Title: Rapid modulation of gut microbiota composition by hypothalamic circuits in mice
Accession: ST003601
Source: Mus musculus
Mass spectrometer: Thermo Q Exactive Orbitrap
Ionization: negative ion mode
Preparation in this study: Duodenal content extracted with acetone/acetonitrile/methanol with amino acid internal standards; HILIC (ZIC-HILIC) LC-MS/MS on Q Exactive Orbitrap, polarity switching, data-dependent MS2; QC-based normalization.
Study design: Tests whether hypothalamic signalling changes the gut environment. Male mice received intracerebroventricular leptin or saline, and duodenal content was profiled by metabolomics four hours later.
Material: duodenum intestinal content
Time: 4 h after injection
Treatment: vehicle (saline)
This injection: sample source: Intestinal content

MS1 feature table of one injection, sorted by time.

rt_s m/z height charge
652 134.0485 6.8e5 -
652 88.0046 4.5e4 -
655 231.0989 1.8e5 -
655 197.9405 1.7e5 -
658 144.9245 7.1e4 -
658 453.3045 5.0e4 -
661 191.9956 4.8e5 -
661 273.0200 2.7e5 -
661 208.0831 9.0e4 -
664 163.0260 7.0e5 -
664 196.0736 2.6e5 -
664 134.8662 1.1e5 -
664 182.9970 1.0e5 -
664 126.0321 7.3e4 -
664 243.1714 5.9e4 -
664 327.2540 4.8e4 -
664 172.0990 4.8e4 -
668 105.0205 9.7e5 -
668 126.9372 9.1e5 -
668 375.1887 7.5e5 -
668 190.0188 7.0e5 -
668 128.9343 6.5e5 -
668 386.2048 5.5e5 -
668 514.2834 4.8e5 -
668 686.1445 4.5e5 -
668 187.9426 4.1e5 -
668 82.9546 4.0e5 -
668 500.2470 3.9e5 -
668 232.9314 3.8e5 -
668 112.0417 3.6e5 -
668 332.1463 3.3e5 -
668 68.9958 3.2e5 -
668 129.0207 3.0e5 -
668 244.1303 2.9e5 -
668 98.9499 2.9e5 -
668 71.0139 2.8e5 -
668 191.0206 2.2e5 -
668 405.1993 2.1e5 -
668 229.9376 1.9e5 -
668 217.1199 1.8e5 -
668 372.1889 1.8e5 -
668 147.0311 1.8e5 -
668 149.0479 1.7e5 -
668 294.0288 1.6e5 -
668 91.0145 1.4e5 -
668 142.9998 1.4e5 -
668 430.2309 1.4e5 -
668 254.9818 1.4e5 -
668 72.9933 1.2e5 -
668 169.0517 1.2e5 -
668 130.9312 9.7e4 -
668 145.0517 9.0e4 -
668 135.9721 8.5e4 -
668 99.0096 8.0e4 -
668 138.0208 8.0e4 -
668 186.9348 7.0e4 -
668 208.0549 6.5e4 -
671 72.0092 8.0e5 -
671 302.1357 7.9e5 -
671 237.0884 7.3e5 -
671 195.0517 6.1e5 -
671 133.0123 6.1e5 -
671 140.9873 5.7e5 -
671 433.1939 5.5e5 -
671 120.0564 5.4e5 -
671 122.0593 5.0e5 -
671 165.0413 3.9e5 -
671 260.1249 3.9e5 -
671 86.0001 2.8e5 -
671 302.0468 2.3e5 -
671 258.1458 2.0e5 -
671 301.1517 1.8e5 -
671 215.1404 1.8e5 -
671 315.1674 1.7e5 -
671 416.2152 1.3e5 -
671 171.0786 1.0e5 -
671 239.0773 1.0e5 -
671 280.2363 8.0e4 -
671 133.0562 8.0e4 -
671 115.0414 7.1e4 -
671 402.2946 5.7e4 -
671 173.0576 5.4e4 -
671 271.2277 4.6e4 -
674 214.0242 5.0e5 -
674 125.0369 5.1e4 -
674 163.0413 3.8e4 -
677 166.0398 5.8e5 -
677 346.1623 3.7e5 -
677 341.1093 1.7e5 -
677 299.2590 8.6e4 -
677 150.0407 6.3e4 -
680 173.0939 2.9e5 -
680 91.0285 2.4e5 -
680 165.0760 1.2e5 -
680 144.0678 9.4e4 -
680 295.2280 7.7e4 -
680 467.3015 6.1e4 -
683 108.0136 9.6e5 -
683 187.1096 6.3e5 -
683 221.0606 5.5e5 -
683 361.1727 1.9e5 -
683 190.9293 1.6e5 -
683 311.2226 5.3e4 -
683 210.0707 5.1e4 -
683 304.2362 4.0e4 -
687 246.9602 6.4e5 -
687 91.0277 3.8e5 -
687 266.0367 2.7e5 -
687 90.9820 2.1e5 -
687 156.0292 1.3e5 -
690 102.9579 8.6e5 -
690 622.8931 7.8e5 -
690 690.8814 6.4e5 -
690 860.8514 5.8e5 1
690 157.0129 5.6e5 -
690 112.9811 5.3e5 -
690 758.8693 4.9e5 -
690 112.9554 4.3e5 -
690 238.9320 3.6e5 -
690 248.9713 3.4e5 -
690 466.9382 3.1e5 -
690 127.0026 3.0e5 -
690 691.3828 2.4e5 -
690 306.9191 2.2e5 -
690 62.2413 2.2e5 -
690 725.3763 1.8e5 -
690 602.9123 1.5e5 -
690 84.9912 1.4e5 -
690 79.2388 1.3e5 -
690 65.4352 1.0e5 -
690 793.3639 9.7e4 2
690 510.8810 8.9e4 -
693 575.9529 9.1e5 -
693 90.9812 3.6e5 -
693 398.9513 2.3e5 -
693 262.9758 2.0e5 -
693 224.9998 1.0e5 -
693 172.9421 9.3e4 -
693 90.9863 8.3e4 -
693 67.9875 4.9e4 -
696 418.0282 9.4e5 -
696 532.0201 7.2e5 -
696 600.0085 5.5e5 -
696 554.0039 4.4e5 -
696 113.0186 3.7e5 -
696 180.9825 3.5e5 -
696 330.9635 2.4e5 -
696 170.9453 2.2e5 -
696 194.9894 1.7e5 -
696 112.9975 1.3e5 -
696 554.9051 1.2e5 -
696 113.0127 7.7e4 -
699 414.0435 9.3e5 1
699 482.0302 5.0e5 -
699 112.9540 3.0e5 -
699 91.9909 1.3e5 -
699 250.9759 9.8e4 -
699 308.9163 7.8e4 -
699 112.9689 7.0e4 -
699 191.9955 4.7e4 -
699 197.9639 4.6e4 -
703 387.1147 8.0e5 -
703 112.9937 3.2e5 -
703 179.0571 2.2e5 -
703 189.0888 1.5e5 -
703 374.9068 1.3e5 -
703 113.0000 1.2e5 -
703 112.9738 1.0e5 -
703 208.0832 4.6e4 -
706 265.9505 1.0e5 -
709 391.0162 6.1e5 -
712 199.9700 7.2e5 -
712 90.9808 4.2e5 -
712 68.9958 3.1e5 -
712 290.1355 1.3e5 -
712 467.3018 7.2e4 -
712 376.2788 6.1e4 -
715 129.9770 5.9e5 -
715 261.0224 1.1e5 -
715 182.9975 1.0e5 -
715 283.2643 6.1e4 -
715 156.9917 3.9e4 -
715 263.0382 3.2e4 -
719 193.0361 5.1e5 1
719 74.0249 4.9e5 -
719 164.0399 2.2e5 -
719 228.9995 2.0e5 -
719 226.0394 1.7e5 -
719 267.0208 1.4e5 -
719 372.1896 1.0e5 -
719 269.0879 5.2e4 -
719 277.2171 3.0e4 -
722 113.0370 7.6e5 -
722 132.0508 7.3e5 1
722 114.0209 3.1e5 -
722 304.0787 1.9e5 -
722 240.0105 1.6e5 -
722 331.1624 1.4e5 -
722 147.0505 6.8e4 -
722 142.9998 3.9e4 -
